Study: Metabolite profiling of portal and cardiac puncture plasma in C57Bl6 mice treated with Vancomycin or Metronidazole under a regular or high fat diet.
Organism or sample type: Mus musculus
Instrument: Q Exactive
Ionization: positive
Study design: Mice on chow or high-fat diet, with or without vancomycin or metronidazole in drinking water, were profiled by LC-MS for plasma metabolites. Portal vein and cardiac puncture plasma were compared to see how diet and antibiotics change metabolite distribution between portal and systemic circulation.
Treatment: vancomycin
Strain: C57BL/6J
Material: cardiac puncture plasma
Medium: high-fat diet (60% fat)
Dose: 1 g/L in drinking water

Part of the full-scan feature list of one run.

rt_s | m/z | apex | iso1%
796 | 125.986 | 6.3e5 | -
796 | 141.958 | 5.1e5 | -
798 | 79.021 | 2.4e6 | -
800 | 102.127 | 2.2e6 | -
802 | 79.021 | 2.3e6 | -
805 | 79.021 | 2.2e6 | -
805 | 75.099 | 3.9e5 | -
806 | 102.127 | 2.1e6 | -
809 | 102.127 | 2.2e6 | -
809 | 163.132 | 6.7e5 | -
810 | 79.021 | 2.1e6 | -
811 | 75.099 | 3.5e5 | -
811 | 125.985 | 6.9e5 | -
812 | 102.127 | 2.1e6 | -
813 | 102.127 | 2.1e6 | -
813 | 75.099 | 4.2e5 | -
814 | 126.054 | 2.2e5 | -
814 | 163.132 | 6.9e5 | -
815 | 79.021 | 2.2e6 | -
816 | 125.986 | 7.3e5 | -
817 | 102.127 | 2.3e6 | -
817 | 128.070 | 1.8e5 | -
817 | 118.064 | 1.8e5 | -
817 | 125.985 | 6.9e5 | -
820 | 102.127 | 2.2e6 | -
820 | 171.148 | 5.2e5 | -
820 | 163.132 | 7.3e5 | -
821 | 79.021 | 2.1e6 | -
821 | 125.985 | 6.9e5 | -
821 | 102.127 | 2.2e6 | -
822 | 128.070 | 1.9e5 | -
822 | 158.026 | 1.3e6 | -
823 | 125.985 | 7.4e5 | -
824 | 75.099 | 4.3e5 | -
825 | 125.986 | 6.8e5 | -
826 | 75.099 | 3.7e5 | -
827 | 75.099 | 3.8e5 | -
829 | 125.985 | 6.8e5 | -
830 | 79.021 | 2.1e6 | -
830 | 75.099 | 4.1e5 | -
830 | 129.101 | 3.8e5 | 8
831 | 125.985 | 7.4e5 | -
831 | 128.070 | 1.7e5 | -
832 | 171.185 | 3.3e5 | -
834 | 128.070 | 1.7e5 | -
835 | 125.986 | 6.9e5 | -
836 | 75.099 | 4.0e5 | -
836 | 126.054 | 2.3e5 | -
837 | 128.070 | 1.7e5 | -
838 | 125.985 | 6.9e5 | -
838 | 102.127 | 2.3e6 | -
838 | 79.021 | 2.1e6 | -
838 | 141.958 | 6.8e5 | -
840 | 75.099 | 4.3e5 | -
840 | 125.986 | 7.2e5 | -
840 | 75.099 | 3.7e5 | -
841 | 75.099 | 3.9e5 | -
842 | 125.986 | 6.7e5 | -
843 | 126.054 | 2.2e5 | -
844 | 214.077 | 1.9e5 | -
846 | 75.099 | 4.1e5 | -
846 | 125.985 | 6.7e5 | -
848 | 102.127 | 2.2e6 | -
848 | 79.021 | 2.0e6 | -
849 | 102.127 | 2.1e6 | -
849 | 79.021 | 2.0e6 | -
851 | 79.021 | 1.8e6 | -
852 | 128.070 | 1.7e5 | -
852 | 102.127 | 2.1e6 | -
853 | 102.127 | 2.1e6 | -
854 | 259.145 | 1.9e5 | -
855 | 79.021 | 1.9e6 | -
857 | 141.958 | 6.7e5 | -
857 | 100.075 | 1.9e5 | -
858 | 102.127 | 2.2e6 | -
859 | 118.064 | 1.9e5 | -
862 | 126.054 | 2.1e5 | -
862 | 102.127 | 2.1e6 | -
862 | 79.021 | 1.9e6 | -
862 | 171.148 | 5.1e5 | -
864 | 102.127 | 2.1e6 | -
865 | 118.064 | 1.9e5 | -
866 | 125.985 | 7.5e5 | -
867 | 75.099 | 4.1e5 | -
867 | 141.958 | 6.4e5 | -
868 | 79.021 | 1.9e6 | -
868 | 128.070 | 1.7e5 | -
869 | 171.148 | 4.9e5 | -
871 | 102.127 | 2.1e6 | -
871 | 79.021 | 1.9e6 | -
873 | 141.958 | 6.5e5 | -
874 | 79.021 | 1.7e6 | -
875 | 79.021 | 1.9e6 | -
875 | 102.127 | 2.2e6 | -
876 | 126.054 | 2.2e5 | -
876 | 141.958 | 6.6e5 | -
878 | 79.021 | 1.8e6 | -
881 | 141.958 | 6.9e5 | -
881 | 102.127 | 2.0e6 | -
882 | 75.099 | 4.1e5 | -
882 | 79.021 | 1.9e6 | -
882 | 126.054 | 2.2e5 | -
883 | 128.070 | 1.7e5 | -
884 | 171.148 | 4.8e5 | -
885 | 158.026 | 1.3e6 | -
889 | 118.064 | 1.8e5 | -
890 | 128.070 | 1.7e5 | -
892 | 79.021 | 1.7e6 | -
894 | 79.021 | 1.8e6 | -
894 | 102.127 | 2.1e6 | -
896 | 79.021 | 1.8e6 | -
896 | 75.100 | 3.6e5 | -
897 | 79.021 | 1.8e6 | -
898 | 214.078 | 1.9e5 | -
898 | 75.099 | 4.0e5 | -
900 | 128.070 | 1.7e5 | -
900 | 79.021 | 1.8e6 | -
901 | 75.099 | 4.1e5 | 2
902 | 79.021 | 1.7e6 | -
904 | 75.099 | 3.7e5 | -
906 | 79.021 | 1.8e6 | -
906 | 125.985 | 7.5e5 | -
906 | 79.021 | 1.7e6 | -
908 | 171.148 | 5.3e5 | -
908 | 126.054 | 2.2e5 | -
908 | 128.070 | 1.8e5 | -
912 | 75.099 | 4.0e5 | -
912 | 79.021 | 1.7e6 | -
914 | 79.021 | 1.6e6 | -
915 | 79.021 | 1.7e6 | -
915 | 206.151 | 6.3e5 | -
920 | 75.099 | 4.1e5 | -
921 | 79.021 | 1.7e6 | -
921 | 171.148 | 4.9e5 | -
923 | 171.185 | 3.6e5 | -
924 | 102.127 | 2.2e6 | -
924 | 75.099 | 4.2e5 | -
925 | 163.132 | 7.0e5 | -
925 | 146.979 | 2.1e5 | -
926 | 126.054 | 2.2e5 | -
929 | 79.021 | 1.6e6 | -
929 | 75.099 | 3.9e5 | -
930 | 126.054 | 2.2e5 | -
932 | 171.148 | 4.9e5 | -
932 | 102.127 | 2.1e6 | -
932 | 79.021 | 1.7e6 | -
933 | 102.127 | 2.1e6 | -
934 | 79.021 | 1.7e6 | -
937 | 102.127 | 2.0e6 | -
937 | 118.064 | 1.9e5 | -
939 | 171.148 | 5.0e5 | -
940 | 102.127 | 2.2e6 | -
941 | 126.054 | 2.0e5 | -
942 | 75.099 | 3.7e5 | -
944 | 126.054 | 2.0e5 | -
945 | 75.099 | 4.1e5 | -
946 | 79.021 | 1.8e6 | -
946 | 118.064 | 1.8e5 | -
946 | 125.985 | 7.0e5 | -
947 | 79.021 | 1.6e6 | -
948 | 79.021 | 1.5e6 | -
953 | 102.127 | 2.1e6 | -
955 | 79.021 | 1.6e6 | -
958 | 128.070 | 1.7e5 | -
